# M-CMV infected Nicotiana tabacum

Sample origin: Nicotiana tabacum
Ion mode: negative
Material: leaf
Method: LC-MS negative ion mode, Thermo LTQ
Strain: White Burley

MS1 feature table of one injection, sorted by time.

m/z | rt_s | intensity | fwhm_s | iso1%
980.4 | 373 | 1.1e3 | 5 | -
206.1 | 373 | 9.6e2 | 22 | -
246.1 | 373 | 8.6e2 | 5 | -
365.2 | 374 | 6.6e3 | 2 | 18
732.7 | 374 | 6.3e3 | 3 | -
643.0 | 374 | 5.9e3 | 3 | 37
368.7 | 374 | 4.8e3 | 2 | -
699.6 | 374 | 4.8e3 | 3 | 32
389.6 | 374 | 4.6e3 | 3 | -
849.5 | 374 | 4.5e3 | 6 | -
407.5 | 374 | 4.2e3 | 5 | -
956.9 | 374 | 3.8e3 | 3 | -
595.6 | 374 | 3.6e3 | 4 | -
701.6 | 374 | 3.4e3 | 7 | -
349.4 | 374 | 3.3e3 | 2 | -
953.4 | 374 | 2.6e3 | 3 | 45
585.5 | 374 | 2.6e3 | 2 | -
941.6 | 374 | 2.3e3 | 4 | -
326.4 | 374 | 2.2e3 | 9 | -
910.4 | 374 | 2.1e3 | 3 | -
904.5 | 374 | 2.1e3 | 3 | -
309.3 | 374 | 2.1e3 | 2 | -
940.6 | 374 | 1.8e3 | 7 | -
523.5 | 374 | 1.6e3 | 14 | -
958.9 | 374 | 1.5e3 | 4 | -
757.4 | 374 | 1.3e3 | 2 | -
456.4 | 374 | 1.3e3 | 5 | -
224.2 | 374 | 8.7e2 | 4 | -
584.6 | 374 | 8.1e2 | 2 | -
753.4 | 374 | 5.3e3 | 3 | 49
505.8 | 374 | 4.5e3 | 3 | -
667.0 | 374 | 3.6e3 | 2 | -
793.6 | 374 | 3.3e3 | 4 | -
265.1 | 374 | 3.0e3 | 8 | -
676.8 | 374 | 2.9e3 | 6 | -
668.8 | 374 | 2.5e3 | 4 | -
909.2 | 374 | 2.0e3 | 4 | -
863.2 | 374 | 1.8e3 | 3 | -
387.3 | 374 | 1.8e3 | 5 | -
954.9 | 374 | 1.7e3 | 6 | -
967.4 | 374 | 1.6e3 | 3 | -
600.5 | 374 | 1.6e3 | 5 | -
972.2 | 374 | 1.5e3 | 5 | 81
771.6 | 374 | 1.4e3 | 4 | -
624.9 | 374 | 1.2e3 | 6 | -
439.4 | 374 | 1.1e3 | 3 | -
361.5 | 374 | 8.7e2 | 4 | -
435.7 | 374 | 7.9e2 | 3 | -
935.5 | 375 | 3.7e3 | 5 | -
922.9 | 375 | 2.7e3 | 3 | -
609.3 | 375 | 2.0e3 | 4 | -
752.2 | 375 | 2.0e3 | 3 | -
339.3 | 375 | 1.9e3 | 5 | -
386.9 | 375 | 1.7e3 | 4 | -
903.0 | 375 | 1.4e3 | 5 | -
739.7 | 375 | 1.2e3 | 4 | -
394.1 | 375 | 1.2e3 | 2 | -
670.4 | 375 | 1.1e3 | 5 | -
920.4 | 375 | 1.7e3 | 4 | -
931.8 | 375 | 1.6e3 | 4 | 92
934.9 | 375 | 1.2e3 | 4 | -
730.8 | 375 | 1.1e3 | 4 | -
898.7 | 375 | 2.8e3 | 4 | -
228.3 | 375 | 2.5e3 | 5 | -
921.0 | 375 | 2.4e3 | 4 | -
765.6 | 375 | 7.2e2 | 2 | -
491.5 | 376 | 7.8e2 | 4 | -
298.3 | 376 | 6.8e2 | 6 | -
243.0 | 377 | 4.7e3 | 7 | -
254.5 | 377 | 4.7e3 | 17 | -
356.9 | 377 | 4.0e3 | 12 | -
311.2 | 377 | 1.6e3 | 6 | -
367.8 | 377 | 1.3e3 | 3 | -
244.9 | 377 | 9.8e2 | 21 | -
416.9 | 377 | 1.4e3 | 4 | -
264.3 | 377 | 1.3e3 | 5 | -
286.9 | 377 | 1.2e3 | 8 | -
498.7 | 377 | 9.3e2 | 4 | -
220.2 | 377 | 8.3e2 | 4 | -
906.6 | 377 | 7.5e2 | 3 | -
484.8 | 378 | 1.2e3 | 6 | -
378.8 | 378 | 1.1e3 | 3 | -
364.7 | 378 | 8.4e2 | 10 | -
432.9 | 378 | 2.0e3 | 4 | -
278.5 | 378 | 1.1e3 | 6 | -
454.6 | 378 | 9.2e2 | 8 | -
502.4 | 378 | 9.1e2 | 3 | -
282.3 | 378 | 6.8e2 | 13 | -
440.6 | 379 | 2.3e3 | 6 | -
433.4 | 379 | 1.8e3 | 5 | 46
272.9 | 379 | 1.6e3 | 8 | -
350.8 | 379 | 1.1e3 | 12 | -
439.0 | 379 | 8.1e2 | 6 | -
367.0 | 379 | 7.3e2 | 8 | -
111.1 | 379 | 3.2e3 | 33 | -
314.8 | 379 | 1.0e3 | 3 | -
209.0 | 379 | 9.8e2 | 16 | -
436.9 | 379 | 8.4e2 | 6 | -
316.5 | 379 | 7.6e2 | 3 | -
240.0 | 379 | 7.2e2 | 11 | -
250.8 | 380 | 4.4e3 | 9 | 17
440.1 | 380 | 1.3e3 | 3 | -
418.0 | 380 | 1.3e3 | 7 | -
481.8 | 380 | 8.1e2 | 7 | -
314.2 | 380 | 7.9e2 | 5 | -
210.1 | 380 | 7.8e2 | 12 | -
203.0 | 380 | 1.1e3 | 9 | -
356.2 | 380 | 1.0e3 | 6 | -
244.1 | 380 | 9.4e2 | 9 | -
272.3 | 380 | 7.6e2 | 7 | -
326.1 | 380 | 6.8e2 | 4 | -
441.3 | 381 | 1.1e3 | 2 | -
309.0 | 381 | 9.6e2 | 7 | -
270.2 | 381 | 8.0e2 | 12 | -
546.6 | 381 | 7.1e2 | 7 | -
312.8 | 381 | 1.1e3 | 9 | -
247.0 | 381 | 9.8e2 | 14 | -
590.9 | 381 | 8.2e2 | 2 | -
428.5 | 381 | 8.1e2 | 3 | -
98.0 | 382 | 1.3e3 | 7 | -
312.2 | 382 | 8.6e2 | 3 | -
230.1 | 382 | 8.6e2 | 16 | -
388.7 | 382 | 7.9e2 | 7 | -
511.5 | 382 | 7.4e2 | 4 | -
443.1 | 382 | 6.9e2 | 3 | -
200.1 | 382 | 1.3e3 | 19 | -
334.2 | 382 | 1.3e3 | 5 | -
208.1 | 382 | 7.2e2 | 19 | -
160.3 | 383 | 2.4e3 | 13 | -
385.3 | 383 | 7.0e2 | 3 | -
297.1 | 383 | 1.5e3 | 5 | -
264.2 | 383 | 8.6e2 | 9 | -
459.0 | 384 | 7.6e2 | 8 | -
258.5 | 384 | 7.4e2 | 3 | -
243.0 | 384 | 1.3e3 | 8 | -
296.7 | 384 | 9.1e2 | 3 | -
144.1 | 385 | 4.3e3 | 17 | -
116.1 | 385 | 2.0e3 | 32 | -
204.2 | 385 | 1.1e3 | 6 | -
217.0 | 385 | 8.2e2 | 9 | -
316.8 | 385 | 7.1e2 | 3 | -
461.8 | 385 | 6.8e2 | 3 | -
235.1 | 385 | 7.2e2 | 12 | -
510.6 | 385 | 6.7e2 | 8 | -
311.4 | 386 | 8.7e2 | 8 | -
258.9 | 386 | 8.2e2 | 11 | -
400.2 | 386 | 7.1e2 | 6 | -
86.2 | 386 | 2.0e3 | 9 | -
193.0 | 387 | 1.5e3 | 34 | -
239.0 | 387 | 1.3e3 | 23 | -
202.1 | 387 | 7.3e2 | 22 | -
252.5 | 387 | 6.7e2 | 2 | -
236.9 | 388 | 1.3e3 | 10 | -
192.1 | 388 | 1.1e3 | 31 | -
82.5 | 389 | 1.4e3 | 9 | -
134.1 | 390 | 2.9e3 | 31 | -
176.1 | 390 | 9.5e2 | 19 | -
251.0 | 390 | 1.2e3 | 5 | -
315.0 | 391 | 8.1e2 | 11 | -
178.3 | 392 | 1.9e3 | 8 | -
236.3 | 392 | 1.2e3 | 3 | -
81.0 | 393 | 4.3e3 | 15 | 10
142.1 | 393 | 1.4e3 | 29 | -
312.9 | 393 | 7.0e2 | 4 | -
280.1 | 393 | 6.7e2 | 2 | -
251.0 | 393 | 9.0e2 | 7 | -
266.6 | 393 | 7.4e2 | 3 | -
88.2 | 396 | 3.2e3 | 34 | -
236.7 | 396 | 1.1e3 | 13 | -
317.7 | 403 | 7.1e2 | 4 | -
277.1 | 403 | 6.8e2 | 12 | -
236.3 | 408 | 8.2e2 | 2 | -
222.1 | 410 | 7.4e2 | 3 | -
160.1 | 413 | 9.1e2 | 12 | -
96.2 | 413 | 1.5e3 | 9 | -
192.1 | 420 | 8.5e2 | 9 | -
178.3 | 426 | 1.8e3 | 6 | -
178.2 | 434 | 1.2e3 | 3 | -
282.6 | 439 | 8.3e2 | 5 | -
96.2 | 443 | 1.1e3 | 4 | -
